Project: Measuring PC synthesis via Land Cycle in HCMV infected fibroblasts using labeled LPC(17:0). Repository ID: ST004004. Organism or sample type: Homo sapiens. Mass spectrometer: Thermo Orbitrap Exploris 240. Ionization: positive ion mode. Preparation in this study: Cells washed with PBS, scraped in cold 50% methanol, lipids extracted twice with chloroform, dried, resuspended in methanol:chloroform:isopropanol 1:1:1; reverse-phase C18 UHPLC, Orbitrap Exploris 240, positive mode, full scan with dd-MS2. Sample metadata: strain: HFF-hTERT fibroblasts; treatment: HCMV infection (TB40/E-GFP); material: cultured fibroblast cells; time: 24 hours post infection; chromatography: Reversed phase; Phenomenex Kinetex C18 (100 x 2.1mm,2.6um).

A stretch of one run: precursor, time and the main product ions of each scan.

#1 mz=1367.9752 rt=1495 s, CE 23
Peak m/z, Intensity
1118.9540, 92
924.3422, 100
366.7422, 93
336.0948, 94
316.6674, 91
236.0681, 97

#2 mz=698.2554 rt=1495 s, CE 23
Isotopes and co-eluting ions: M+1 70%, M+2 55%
Peak m/z, Intensity
220.8850, 65
202.0657, 100
97.0038, 54
74.9252, 67

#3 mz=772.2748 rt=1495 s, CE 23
Peak m/z, Intensity
752.6527, 88
709.2703, 77
434.7396, 81
391.2526, 79
369.1234, 100
361.8235, 67
350.0729, 70
320.2917, 80
243.9365, 70
239.0948, 92
201.0700, 72
146.1459, 69
107.9669, 85

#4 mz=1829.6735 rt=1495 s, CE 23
Peak m/z, Intensity
970.6849, 98
590.0135, 81
475.2870, 85
419.8125, 86
353.9449, 100
232.1192, 93

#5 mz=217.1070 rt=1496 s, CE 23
Peak m/z, Intensity
217.1062, 100
155.0704, 42
101.9784, 16

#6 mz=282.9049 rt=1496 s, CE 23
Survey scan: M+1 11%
Peak m/z, Intensity
277.0434, 100
179.1488, 89
131.8488, 100

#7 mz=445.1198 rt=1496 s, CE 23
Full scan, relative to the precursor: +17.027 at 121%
Peak m/z, Intensity
359.0283, 100
122.9619, 51
101.0871, 61
82.0065, 52
60.9182, 67

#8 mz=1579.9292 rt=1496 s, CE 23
Peak m/z, Intensity
721.4449, 92
698.2075, 77
615.6382, 93
596.7264, 100
467.4910, 87
328.5762, 82
199.8483, 80
186.2115, 96

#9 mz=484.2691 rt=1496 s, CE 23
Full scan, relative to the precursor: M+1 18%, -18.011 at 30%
Peak m/z, Intensity
484.2754, 100
294.2571, 34
121.0864, 33
78.9703, 34

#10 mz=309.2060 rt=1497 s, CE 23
Peak m/z, Intensity
258.0831, 74
232.6693, 87
184.2985, 100
172.2777, 79
150.2853, 80
143.7251, 89
83.3869, 75
68.3548, 77
67.5762, 75

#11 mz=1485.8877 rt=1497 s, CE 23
Peak m/z, Intensity
1444.7662, 89
1439.7263, 100
1395.5143, 99
789.8341, 81
260.7244, 83
256.8486, 89
173.7971, 83

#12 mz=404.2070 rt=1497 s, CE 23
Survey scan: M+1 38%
Peak m/z, Intensity
327.6812, 100
302.7029, 79
291.6944, 72
205.1080, 66
194.2380, 77
87.9012, 78

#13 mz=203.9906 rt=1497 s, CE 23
Peak m/z, Intensity
203.9908, 100
145.7759, 16
137.0197, 16
109.5127, 16
91.6155, 17
86.1659, 16
72.7798, 16
62.5380, 17

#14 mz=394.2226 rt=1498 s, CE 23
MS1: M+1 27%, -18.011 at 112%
Peak m/z, Intensity
248.8173, 88
193.8035, 100
140.9352, 91

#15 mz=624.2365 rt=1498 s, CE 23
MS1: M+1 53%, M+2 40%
Peak m/z, Intensity
621.8528, 82
563.3283, 80
536.7476, 100
302.0897, 91
283.8026, 92
221.0854, 94
213.2301, 79
152.1869, 87

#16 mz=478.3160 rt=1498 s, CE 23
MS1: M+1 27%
Peak m/z, Intensity
245.1433, 96
144.7608, 82
139.3447, 83
112.5948, 95
77.1448, 100
76.4465, 72
71.1629, 94
70.6489, 81
68.3427, 76
64.9425, 88

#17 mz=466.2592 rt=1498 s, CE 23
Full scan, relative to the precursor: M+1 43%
Peak m/z, Intensity
327.3511, 87
285.8022, 100
237.0336, 100
199.1385, 89
108.8744, 98

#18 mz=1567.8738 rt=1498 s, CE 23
Peak m/z, Intensity
1421.4521, 84
1338.1355, 74
1162.5610, 75
748.4960, 75
408.5832, 78
267.7561, 59
205.9757, 76
202.0658, 100
179.1143, 62

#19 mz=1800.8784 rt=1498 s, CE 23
Peak m/z, Intensity
1455.0096, 70
528.9971, 68
477.8661, 64
464.8009, 70
411.8460, 66
258.8709, 73
202.0888, 100
175.9481, 67
161.7296, 65

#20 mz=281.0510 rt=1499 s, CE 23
Peak m/z, Intensity
281.0511, 100
202.0889, 88
168.8098, 42
59.0558, 37

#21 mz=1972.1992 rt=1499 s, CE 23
Peak m/z, Intensity
1589.2819, 100
1107.3135, 89
1030.5674, 89
500.8667, 81
268.2162, 71
253.6841, 73
215.3939, 78
186.0978, 71
162.3860, 83

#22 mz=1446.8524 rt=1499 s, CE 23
Peak m/z, Intensity
1269.9159, 58
1119.4137, 61
1065.8025, 50
903.0938, 55
901.1395, 52
770.0562, 59
703.9554, 58
676.2324, 59
546.5927, 64
217.8441, 43
202.0887, 100
177.1673, 63

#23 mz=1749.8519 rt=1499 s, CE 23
Peak m/z, Intensity
1470.5177, 100
1215.3960, 86
1131.0072, 88
985.8779, 97
792.2604, 97
683.1376, 84
544.3271, 89
527.8011, 83
412.4781, 100
394.6601, 81
337.9038, 90
328.3380, 86
277.2691, 96
235.7888, 77
230.4478, 80
223.3195, 96
184.6039, 96

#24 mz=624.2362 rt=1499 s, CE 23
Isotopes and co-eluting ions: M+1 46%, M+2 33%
Peak m/z, Intensity
579.4337, 92
475.0868, 90
454.4148, 76
414.7728, 87
223.9004, 100
116.9625, 84
84.0170, 79

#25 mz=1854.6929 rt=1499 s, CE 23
Peak m/z, Intensity
1703.4795, 99
1606.3286, 100
802.1686, 84

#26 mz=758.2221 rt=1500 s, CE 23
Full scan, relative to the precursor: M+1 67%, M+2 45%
Peak m/z, Intensity
758.2242, 6
584.6324, 5
510.7930, 5
503.1074, 62
474.7954, 5
444.4119, 4
442.8635, 5
438.9114, 5
429.0888, 64
415.0374, 40
399.7012, 5
359.0287, 35
355.0697, 46
341.0184, 11
313.1143, 5
299.0616, 100
295.1050, 9
281.0509, 35
276.9307, 4
239.0948, 28
230.1447, 5
225.0429, 8
221.0842, 14
167.0556, 9
149.0452, 10
147.8425, 5
147.8152, 5
80.9480, 10

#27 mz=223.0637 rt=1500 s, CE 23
Peak m/z, Intensity
223.0634, 100
162.9802, 14
93.0692, 14

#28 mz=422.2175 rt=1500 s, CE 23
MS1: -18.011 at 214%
Peak m/z, Intensity
202.0658, 100
195.1895, 54
116.9522, 55
85.0739, 51
63.9225, 45

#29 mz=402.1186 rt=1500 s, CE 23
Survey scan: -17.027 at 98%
Peak m/z, Intensity
350.1088, 77
319.0009, 75
223.7691, 80
132.1667, 71
104.0925, 86
86.0851, 84
74.8772, 69
62.8984, 100

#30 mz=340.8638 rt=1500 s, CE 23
Peak m/z, Intensity
336.2603, 65
289.1452, 64
173.0959, 100
149.9243, 79
128.0187, 57

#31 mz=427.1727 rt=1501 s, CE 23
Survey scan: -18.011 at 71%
Peak m/z, Intensity
427.1741, 100
372.0995, 18
266.2609, 19
176.9428, 18

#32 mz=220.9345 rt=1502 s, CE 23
Peak m/z, Intensity
195.7673, 25
157.2030, 21
152.0163, 25
144.1740, 22
90.9767, 100
72.9532, 23

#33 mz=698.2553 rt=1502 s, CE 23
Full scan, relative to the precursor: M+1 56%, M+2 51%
Peak m/z, Intensity
494.5673, 89
264.2890, 76
165.1902, 88
88.9779, 100

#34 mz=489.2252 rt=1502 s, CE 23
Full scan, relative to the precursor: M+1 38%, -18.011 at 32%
Peak m/z, Intensity
489.2253, 100
263.0013, 6
247.1518, 8
170.2072, 7
169.1090, 7
108.0137, 8

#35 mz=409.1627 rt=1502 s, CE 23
Peak m/z, Intensity
409.1619, 100
256.0288, 47
247.8362, 45
237.1861, 40
179.0947, 47
152.0677, 38
79.0239, 38
75.8770, 37
73.9747, 38

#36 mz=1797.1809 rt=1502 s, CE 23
Peak m/z, Intensity
1706.5149, 61
1381.5979, 66
1138.0928, 58
795.9344, 64
688.3467, 69
235.4394, 57
227.3861, 68
202.0887, 100
191.5252, 54
175.9837, 58

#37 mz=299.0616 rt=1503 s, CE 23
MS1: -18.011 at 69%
Peak m/z, Intensity
299.0618, 100
273.1257, 52
241.9848, 55
202.0889, 82
128.1556, 49
115.0632, 57
88.9948, 51

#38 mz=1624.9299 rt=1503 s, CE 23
Peak m/z, Intensity
1513.2684, 100
949.9242, 73
934.5738, 75
314.3795, 62
282.6246, 66
185.6270, 77

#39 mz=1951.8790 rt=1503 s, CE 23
Peak m/z, Intensity
1902.6136, 98
1808.5082, 95
1029.6334, 100
969.6271, 87
594.4796, 83
523.7843, 77
315.6548, 76

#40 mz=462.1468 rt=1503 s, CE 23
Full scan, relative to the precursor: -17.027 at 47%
Peak m/z, Intensity
311.7020, 100
218.5407, 81
161.3480, 83
139.6460, 82
104.4524, 87
101.8450, 85
88.2252, 87
79.4314, 85
72.9994, 75
63.6311, 90
54.9570, 79

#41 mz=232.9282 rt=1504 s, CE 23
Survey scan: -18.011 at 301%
Peak m/z, Intensity
232.9272, 56
202.0889, 100
159.0049, 44
100.1140, 58

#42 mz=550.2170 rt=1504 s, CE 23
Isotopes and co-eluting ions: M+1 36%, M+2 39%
Peak m/z, Intensity
489.9682, 86
226.2585, 77
220.0280, 85
136.9707, 77
65.9480, 100
59.0154, 77

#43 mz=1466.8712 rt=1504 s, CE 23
Peak m/z, Intensity
1148.2079, 58
742.2069, 51
617.0674, 59
423.1357, 54
375.9072, 56
202.0887, 100

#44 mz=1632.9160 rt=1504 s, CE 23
Peak m/z, Intensity
1355.3949, 100
1318.1676, 90
1061.1951, 79
232.1031, 80
207.3768, 82
162.0946, 70

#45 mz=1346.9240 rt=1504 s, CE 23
Peak m/z, Intensity
1178.3766, 62
1172.7480, 62
875.9819, 62
728.5251, 60
652.6788, 61
473.1560, 63
389.3905, 59
314.7860, 55
297.3211, 58
258.9363, 59
202.0889, 100

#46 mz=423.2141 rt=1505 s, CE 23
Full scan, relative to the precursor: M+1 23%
Peak m/z, Intensity
423.2142, 100
294.3312, 7
143.9716, 6
106.0858, 7
102.0515, 6
65.0894, 7

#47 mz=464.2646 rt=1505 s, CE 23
Peak m/z, Intensity
423.3672, 86
383.9851, 91
65.0526, 100
58.8973, 83

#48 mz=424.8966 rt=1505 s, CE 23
Peak m/z, Intensity
327.8953, 87
200.0047, 87
193.0914, 84
179.1909, 88
139.1663, 100
51.9762, 78

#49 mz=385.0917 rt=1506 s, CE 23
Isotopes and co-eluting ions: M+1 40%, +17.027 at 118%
Peak m/z, Intensity
385.0910, 100
159.8840, 13
86.7427, 14
50.6265, 13

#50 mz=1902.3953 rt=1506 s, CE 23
Peak m/z, Intensity
1038.5959, 100
1001.2275, 91
718.8569, 80
689.9600, 87
539.2903, 87
435.4861, 83
361.2416, 77

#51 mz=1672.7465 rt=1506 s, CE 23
Peak m/z, Intensity
447.7311, 97
307.9675, 100
201.9427, 85
